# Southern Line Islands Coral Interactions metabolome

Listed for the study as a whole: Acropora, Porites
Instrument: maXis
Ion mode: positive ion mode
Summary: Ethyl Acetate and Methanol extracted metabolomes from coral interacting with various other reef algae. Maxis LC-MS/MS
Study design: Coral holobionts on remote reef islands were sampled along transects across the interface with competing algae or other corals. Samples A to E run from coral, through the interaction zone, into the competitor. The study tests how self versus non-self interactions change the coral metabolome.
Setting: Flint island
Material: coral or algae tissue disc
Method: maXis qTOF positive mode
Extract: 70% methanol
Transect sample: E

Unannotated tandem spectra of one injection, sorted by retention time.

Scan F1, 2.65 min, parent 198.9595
49.979 51
111.000 45
116.930 48
116.977 44
117.067 27
120.936 40
120.954 34
122.953 42
134.945 34
136.996 42
138.954 66
140.949 62
146.970 41
149.960 45
152.950 44
156.966 100
157.961 42
158.961 42
174.976 39
176.982 45
180.920 40
196.934 37

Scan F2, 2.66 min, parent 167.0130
116.837 47
119.920 73
120.938 86
121.963 88
142.982 92
162.902 100

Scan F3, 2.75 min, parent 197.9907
101.096 34
106.989 32
116.929 35
117.971 38
120.951 39
122.947 25
125.012 49
136.968 32
138.954 100
139.186 29
139.950 39
139.985 44
140.966 48
146.970 31
150.951 27
156.961 85
157.953 39
158.979 26
168.968 24
174.976 33
175.026 45
194.912 21

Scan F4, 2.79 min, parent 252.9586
54.904 36
120.949 27
122.978 30
149.096 36
156.972 21
160.909 24
163.915 20
164.930 36
180.931 27
185.918 38
189.920 42
191.157 25
198.920 23
199.934 36
200.931 37
216.940 28
217.927 42
218.933 35
222.782 34
234.947 100
235.948 40
236.947 52

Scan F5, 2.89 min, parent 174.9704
90.901 24
97.963 26
100.957 26
106.963 31
106.994 26
110.012 36
111.848 31
115.969 34
116.981 28
118.924 25
120.953 33
122.950 40
124.973 61
134.936 33
138.951 29
139.951 31
140.959 32
156.965 100
157.964 32
158.971 67
168.981 26
174.972 82

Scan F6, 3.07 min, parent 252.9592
140.922 47
152.946 35
156.970 36
162.854 36
167.041 43
168.924 28
169.924 30
176.885 34
180.925 35
184.929 48
185.105 35
191.942 39
196.097 33
197.899 29
199.929 35
208.924 37
212.966 30
216.938 74
217.928 37
230.936 61
234.951 100
235.960 34

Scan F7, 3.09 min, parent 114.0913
112.078 54
114.092 100

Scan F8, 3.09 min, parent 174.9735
66.004 54
92.906 27
100.949 39
106.993 22
116.938 38
116.974 33
120.921 27
120.958 26
133.927 28
138.953 100
140.943 15
156.959 37
156.982 26
158.973 22
168.926 30
174.976 93

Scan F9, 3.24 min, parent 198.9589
106.994 46
110.972 42
116.931 36
117.982 58
120.953 54
122.945 43
123.960 48
125.004 28
134.936 39
138.951 90
139.005 38
139.949 49
142.970 62
150.951 43
156.962 54
156.965 44
157.961 52
158.963 40
166.961 53
174.973 99
176.985 100
193.907 37

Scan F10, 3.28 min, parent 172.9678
90.901 20
98.954 20
106.991 22
108.917 26
116.932 36
118.935 19
124.981 30
133.929 25
134.945 37
134.977 26
136.943 20
137.995 20
138.065 26
138.954 100
140.058 26
150.011 21
152.953 22
154.948 19
155.005 23
156.964 89
157.024 19
161.961 21

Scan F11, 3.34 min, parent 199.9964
88.982 45
96.940 36
99.095 32
101.951 50
116.977 95
120.959 83
121.960 45
122.949 33
125.938 43
132.902 42
138.965 100
139.948 36
140.957 86
140.981 33
150.954 59
156.966 86
157.971 37
168.973 39
170.085 41
174.975 40
175.970 35
196.943 34

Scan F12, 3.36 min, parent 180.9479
97.970 100
99.967 18
101.949 29
112.952 29
114.955 32
117.054 25
120.980 38
121.960 25
124.943 24
127.001 17
128.962 24
134.940 38
137.097 28
138.972 9
141.963 23

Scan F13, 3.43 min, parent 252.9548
130.824 18
165.898 23
174.968 21
178.040 24
178.187 18
180.917 24
198.926 53
199.934 26
200.850 8
200.948 42
203.942 23
208.923 27
210.919 21
211.190 34
212.062 24
216.933 62
228.871 20
230.933 41
234.955 100
235.938 20
236.938 30

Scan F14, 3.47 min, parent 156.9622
88.953 36
95.060 18
97.993 34
106.990 57
112.116 27
114.955 28
115.965 33
116.977 100
124.977 21
132.040 28
133.978 29
134.938 26
137.073 32
142.989 38

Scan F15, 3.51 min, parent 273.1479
96.046 41
130.881 24
135.081 35
143.113 45
152.005 35
158.908 25
161.093 31
180.920 32
196.898 37
198.928 100
199.015 35
199.990 9
211.170 15
216.946 40
220.891 30
226.922 27
227.059 25
234.948 22
252.846 34

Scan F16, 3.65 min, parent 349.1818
69.882 18
125.021 28
187.106 23
190.055 37
190.917 40
199.858 27
230.890 27
235.022 42
245.105 38
277.166 11
284.276 12
284.863 28
308.063 20
308.223 23
342.394 20
346.124 25
349.183 100

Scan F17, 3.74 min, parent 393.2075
130.050 12
135.077 17
136.078 16
140.143 13
149.135 13
153.069 13
191.066 15
202.108 12
205.149 15
241.870 13
247.893 13
268.925 20
275.087 17
286.903 12
307.931 16
314.867 13
323.848 17
342.866 13
343.014 14
354.890 14
373.199 13
393.212 100

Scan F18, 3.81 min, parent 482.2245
126.055 65
155.045 81
171.033 69
195.121 68
201.134 71
245.087 60
301.292 59
339.399 91
370.791 66
375.852 100
389.848 68
392.919 62
399.929 65
410.788 63
412.440 63
425.435 72
429.488 69
441.119 57
444.117 59
445.860 75
448.334 71
448.790 62

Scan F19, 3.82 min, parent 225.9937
74.985 36
100.961 48
104.958 41
114.956 40
116.863 30
116.975 41
119.962 41
120.960 39
122.967 47
134.945 36
134.961 39
138.961 100
140.978 39
148.941 48
156.972 51
160.896 35
166.047 55
174.815 39
174.989 55
189.964 34
192.872 34
199.937 35

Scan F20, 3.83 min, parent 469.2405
127.088 70
135.051 39
156.083 41
159.094 37
195.109 37
213.121 41
226.158 39
274.212 43
310.170 100
311.355 43
317.894 47
328.885 38
352.204 36
353.165 43
371.224 41
376.130 43
376.759 45
398.831 38
413.285 77
417.016 36
421.850 36
433.954 42

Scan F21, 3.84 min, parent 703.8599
195.120 16
212.126 22
310.181 100
310.215 23
311.182 17
416.854 20
535.955 31
549.774 27
555.102 24
568.291 20
583.984 26
588.625 21
602.287 19
605.785 27
626.753 25
627.720 18
633.719 20
642.043 16
658.324 18
661.360 23
672.189 17
676.841 28

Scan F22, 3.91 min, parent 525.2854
136.075 11
195.081 13
217.138 12
230.162 12
311.183 15
321.122 26
335.826 13
338.154 23
344.987 10
365.918 13
366.362 13
373.443 13
387.003 12
397.976 11
403.403 12
416.300 9
417.491 11
421.159 10
435.045 11
440.187 17
442.001 11
525.289 100

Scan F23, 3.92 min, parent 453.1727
97.973 40
116.070 36
117.063 40
233.082 39
248.115 51
258.082 39
263.120 33
277.136 55
288.046 34
292.152 36
293.156 38
311.945 39
320.906 38
321.124 100
322.125 78
328.156 33
335.151 37
399.853 36
401.087 44
408.158 35
442.834 35
451.247 65

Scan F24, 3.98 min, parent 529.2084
86.897 27
117.993 23
146.066 32
248.096 28
274.175 24
278.138 25
321.131 100
322.128 35
338.131 21
338.157 40
376.399 36
381.207 22
396.814 25
405.380 33
414.272 25
438.243 34
439.177 27
441.194 24
452.888 30
456.172 32
484.191 62
485.182 23

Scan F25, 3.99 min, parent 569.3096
129.102 84
139.075 43
187.106 40
270.104 43
283.139 36
284.125 37
341.231 48
376.234 46
403.395 100
429.732 43
431.905 48
434.763 43
447.791 78
448.756 87
460.810 48
463.973 75
492.766 40
496.808 42
499.277 60
525.058 78
539.763 42
549.270 46

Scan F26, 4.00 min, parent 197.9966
69.950 24
83.954 26
105.073 20
112.072 27
113.007 25
116.935 25
119.938 30
120.953 24
122.947 53
136.922 20
138.949 90
138.967 29
140.960 57
142.982 23
151.924 25
156.962 47
158.963 57
172.965 25
174.974 100
176.969 38
176.986 24
192.983 21

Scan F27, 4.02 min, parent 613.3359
127.050 17
400.798 25
417.390 21
417.732 11
418.794 15
428.021 19
436.937 12
452.872 18
457.263 15
459.235 8
470.551 21
492.775 14
509.016 25
520.730 17
523.864 17
528.723 19
550.624 20
563.148 13
566.798 9
576.826 18
611.220 16
613.341 100

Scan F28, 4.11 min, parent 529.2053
136.076 45
249.111 14
265.129 36
278.138 25
292.142 20
321.121 100
322.128 30
338.153 45
383.180 17
395.177 16
396.180 14
424.401 14
428.194 15
440.191 17
446.032 20
470.193 14
484.186 34
484.227 15
485.192 28
495.173 17
501.211 19
503.224 14

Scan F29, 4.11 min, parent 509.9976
143.120 73
201.126 84
216.104 67
325.173 78
325.179 62
327.198 69
388.434 91
420.829 71
420.927 100
444.936 64
448.768 75
449.258 55
452.313 75
465.449 87
467.262 55
490.184 60
490.881 87
494.831 64
495.106 56
507.328 67
507.498 65
507.736 78

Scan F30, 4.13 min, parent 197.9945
87.972 34
120.951 39
123.077 31
129.048 39
134.945 48
138.955 39
140.145 10
140.956 71
142.022 24
144.950 32
154.956 37
154.988 43
156.961 86
158.969 68
159.166 35
159.186 16
160.911 30
171.987 41
174.970 100

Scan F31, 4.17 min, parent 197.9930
88.957 35
96.048 27
99.067 29
116.929 15
118.081 53
120.952 100
122.958 38
123.960 42
138.949 59
139.075 30
139.954 28
140.959 34
146.071 33
154.077 8
156.966 54
158.981 28
161.960 31
170.986 28
174.975 84
176.985 61
177.117 6
184.109 22

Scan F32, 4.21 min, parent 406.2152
133.088 25
179.124 20
186.171 26
205.124 18
225.151 17
285.002 21
287.065 24
300.192 21
300.909 17
308.882 26
315.012 20
317.848 21
335.247 18
339.224 21
340.912 22
344.952 28
352.269 29
367.160 24
370.018 24
389.173 30
403.726 30
406.215 100

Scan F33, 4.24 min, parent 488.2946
131.048 34
265.149 50
282.888 45
315.697 54
349.885 41
349.948 63
352.851 45
356.821 30
356.863 40
376.906 39
382.845 50
392.079 51
392.832 53
404.327 60
410.861 41
413.265 100
414.253 41
417.862 68
424.815 58
431.350 65
467.254 54
470.280 43

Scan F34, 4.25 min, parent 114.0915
99.163 31
100.952 29
107.451 12
112.074 32
114.092 100

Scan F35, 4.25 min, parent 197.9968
96.938 21
103.057 29
106.996 23
109.899 33
120.927 30
120.954 38
122.952 23
138.953 100
138.970 26
139.973 22
140.963 41
152.914 24
153.972 36
156.080 23
156.967 45
157.969 25
158.973 30
164.001 24
166.922 23
174.970 58
176.983 30
179.974 24

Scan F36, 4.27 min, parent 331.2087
144.986 10
154.998 13
182.060 12
194.917 14
203.022 8
212.013 8
212.062 8
214.918 8
219.880 9
224.884 10
232.888 10
250.922 12
252.827 8
258.934 8
259.081 8
261.924 8
274.053 8
283.896 11
287.196 10
290.857 12
323.689 9
331.211 100

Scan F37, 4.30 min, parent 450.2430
73.005 43
131.068 47
191.002 45
219.105 40
226.969 40
272.280 50
290.172 41
299.054 40
303.155 40
339.296 44
341.661 40
359.880 43
360.874 50
361.362 47
367.319 47
375.454 40
377.930 41
392.986 52
413.264 44
432.860 41
447.348 50
450.245 100

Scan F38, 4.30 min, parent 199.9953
101.953 43
116.934 21
117.934 52
120.956 35
122.951 28
130.888 21
134.938 42
138.909 24
138.950 100
138.968 81
139.950 42
140.961 36
141.954 29
146.953 45
156.961 64
158.975 99
174.974 46
176.977 68
179.000 33
185.115 26

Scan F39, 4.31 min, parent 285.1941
166.961 19
169.916 23
181.043 22
184.119 19
187.111 19
198.925 28
203.911 23
204.164 20
206.934 19
211.900 18
212.103 19
226.044 25
233.149 19
240.216 19
244.934 28
246.741 24
251.222 22
257.114 18
257.204 27
267.175 22
269.921 27
285.197 100

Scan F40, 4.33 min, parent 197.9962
96.081 37
100.954 26
110.012 31
114.941 21
118.924 28
120.957 47
122.949 34
134.943 12
136.957 36
138.953 100
138.973 47
139.917 15
140.962 99
141.078 36
146.965 43
156.080 28
156.958 73
158.976 23
159.021 21
172.947 21
174.974 60
176.982 44

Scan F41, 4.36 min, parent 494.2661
144.082 63
160.102 42
191.060 19
296.848 13
297.130 40
325.174 53
356.836 46
374.784 44
380.892 49
382.845 32
384.217 47
387.846 55
394.842 51
396.755 9
414.824 51
419.116 28
432.821 40
451.268 26
458.182 44
471.259 60
489.207 45
494.272 100

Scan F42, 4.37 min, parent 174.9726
90.905 44
107.084 32
119.897 46
132.966 46
133.976 58
138.956 100
156.968 39
157.959 43
158.971 57
163.986 14
174.971 53

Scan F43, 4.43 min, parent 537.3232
86.003 18
89.021 30
102.065 43
133.088 14
186.129 35
191.140 37
202.166 34
222.761 5
234.287 19
238.101 50
238.135 51
262.256 36
330.866 28
332.885 29
342.412 47
397.842 11
410.848 14
415.878 20
434.771 28
444.818 24
511.816 26
537.327 100

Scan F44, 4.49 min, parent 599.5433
180.067 21
269.035 16
318.894 20
337.110 25
348.289 14
360.141 24
390.853 15
391.991 19
409.324 26
437.197 20
439.852 21
460.416 11
461.415 13
476.865 15
495.760 15
504.274 13
518.800 12
541.117 14
561.105 20
581.311 15
598.004 10
599.547 100

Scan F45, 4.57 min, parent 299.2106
89.062 46
92.966 41
95.087 41
133.104 42
140.054 38
141.071 44
147.033 43
164.961 43
184.114 62
185.116 80
198.123 62
199.138 100
202.900 43
209.151 80
218.037 44
223.951 47
228.129 38
242.910 48
254.194 75
260.900 39
277.084 38
299.212 40

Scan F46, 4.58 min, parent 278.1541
105.071 37
109.073 35
115.056 38
116.985 33
127.963 25
143.087 22
154.956 34
173.133 26
188.973 31
194.898 18
198.932 100
234.956 72
236.890 43
236.941 26
237.126 24
243.935 43
245.090 36
246.113 32
248.106 22
249.126 32
252.922 35
276.130 30

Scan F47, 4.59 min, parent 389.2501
124.997 11
164.920 14
174.142 10
225.043 11
248.865 11
264.177 10
277.115 10
280.160 10
283.136 12
284.353 16
288.162 10
290.915 11
292.860 12
301.137 14
303.889 16
318.245 10
320.903 13
332.846 12
346.894 12
349.394 11
387.240 25
389.251 100

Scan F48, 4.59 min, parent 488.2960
174.061 14
199.178 20
202.053 18
230.915 15
332.868 19
334.868 11
357.224 16
368.896 13
370.868 27
377.865 11
378.972 18
405.032 19
411.834 17
412.840 15
413.253 15
424.836 19
453.270 20
454.250 14
458.191 12
467.233 19
470.288 14
488.298 100

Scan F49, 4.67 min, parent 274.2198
109.102 38
156.979 36
157.009 44
164.095 37
170.092 40
171.101 35
174.889 37
176.049 36
176.142 76
184.120 36
185.112 37
186.928 58
198.140 51
198.930 56
212.802 36
216.939 45
227.179 43
234.952 100
237.954 43
254.183 37
266.121 39
269.091 35

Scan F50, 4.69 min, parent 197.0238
97.081 27
116.931 33
116.976 27
120.952 100
121.030 32
122.059 35
122.949 18
133.028 24
134.942 31
136.980 26
138.957 32
140.957 32
143.037 15
150.956 34
156.965 51
157.059 13
160.914 33
174.972 67
176.978 48
194.914 22

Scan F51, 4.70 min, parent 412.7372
136.119 72
140.140 73
193.087 73
212.955 82
223.126 63
265.177 57
270.880 92
278.098 55
296.968 98
304.086 65
309.122 100
315.842 87
333.361 60
336.855 68
338.263 65
352.080 100
363.890 68
368.796 90
368.872 73
387.112 57
390.354 63
395.202 60

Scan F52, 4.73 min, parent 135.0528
106.063 62
107.072 68
116.934 52
121.082 100

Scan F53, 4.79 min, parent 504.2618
146.098 17
178.051 25
195.101 22
199.077 21
250.173 18
251.125 17
268.902 26
275.156 23
292.122 21
313.829 18
315.008 24
343.814 26
347.874 22
382.962 19
383.441 20
398.847 20
406.797 19
426.228 21
437.898 28
499.811 26
502.280 20
504.264 100

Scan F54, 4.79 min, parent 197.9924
77.013 36
96.938 44
111.077 36
116.932 24
117.954 37
120.954 86
122.950 48
131.972 35
134.939 46
138.956 100
139.964 37
140.960 49
145.992 29
154.984 41
156.963 83
158.958 34
165.112 36
170.082 33
174.981 25
176.969 40
176.979 27
195.006 39

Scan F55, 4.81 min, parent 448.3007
116.046 80
140.143 49
209.128 53
215.178 55
227.179 46
237.162 48
237.190 51
250.179 46
251.175 51
267.149 82
287.196 49
307.136 56
337.245 45
340.246 53
344.929 52
345.243 58
355.856 68
357.242 48
370.182 100
396.858 77
410.841 68
443.828 58

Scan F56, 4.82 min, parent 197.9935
95.089 55
100.952 50
114.091 40
120.949 62
120.969 38
136.920 32
136.950 37
136.978 36
138.959 94
139.951 89
140.954 58
156.963 100
157.082 22
157.963 35
158.096 41
158.967 33
169.097 14
174.971 75
175.988 49
176.969 24
192.883 43
192.985 34

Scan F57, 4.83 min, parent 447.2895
127.003 13
149.091 11
154.093 13
209.136 11
213.168 14
223.151 11
224.139 10
257.077 11
296.824 12
298.181 13
332.922 12
337.276 15
338.908 17
341.846 11
353.214 10
356.874 15
360.028 14
376.836 10
385.850 15
390.264 12
404.427 10
447.294 100

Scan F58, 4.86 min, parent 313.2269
151.936 27
155.043 30
172.941 27
176.086 39
184.111 31
185.117 29
185.141 39
186.130 33
192.877 30
198.127 70
199.140 27
212.109 36
212.140 27
224.899 30
227.113 29
231.141 33
241.170 30
265.152 28
268.200 55
294.914 31
296.204 30
313.230 100

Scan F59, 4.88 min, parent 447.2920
128.948 7
183.114 8
193.159 6
212.129 7
223.147 7
225.195 9
226.924 6
227.149 7
238.163 7
277.186 7
296.834 8
301.831 6
318.195 7
325.134 9
326.906 7
336.884 6
350.171 6
351.293 7
376.187 7
395.847 6
400.847 9
447.293 100

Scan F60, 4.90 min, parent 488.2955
217.106 4
241.053 4
250.154 4
325.206 4
350.872 4
354.936 4
355.270 4
370.898 4
375.223 4
375.890 4
379.941 4
381.386 4
413.264 18
433.271 4
435.689 4
441.830 4
446.339 4
470.288 13
471.320 4
472.293 6
479.884 4
488.299 100

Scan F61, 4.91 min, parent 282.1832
113.982 14
117.067 11
121.100 11
145.010 11
149.099 12
169.087 10
171.106 10
174.134 13
175.021 18
179.025 13
181.124 13
184.113 100
185.026 12
185.118 31
211.133 13
212.146 13
212.175 16
214.163 16
239.917 14
246.888 11
266.187 12
267.051 11

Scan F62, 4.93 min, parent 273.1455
110.104 56
119.085 46
148.977 45
154.070 61
161.129 45
181.092 48
198.934 49
207.998 47
212.108 62
214.128 52
222.138 47
224.121 55
229.167 48
231.141 57
234.958 52
235.122 45
235.174 52
244.137 69
244.828 51
253.142 72
271.155 100

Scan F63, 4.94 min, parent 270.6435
107.086 87
113.060 67
140.105 75
156.974 71
160.054 77
163.146 66
164.800 64
165.068 89
167.107 80
181.089 79
190.085 61
195.084 67
202.172 77
206.036 69
209.027 61
213.121 100
222.130 80
226.155 71
244.126 85
253.124 80
255.136 62
268.928 67
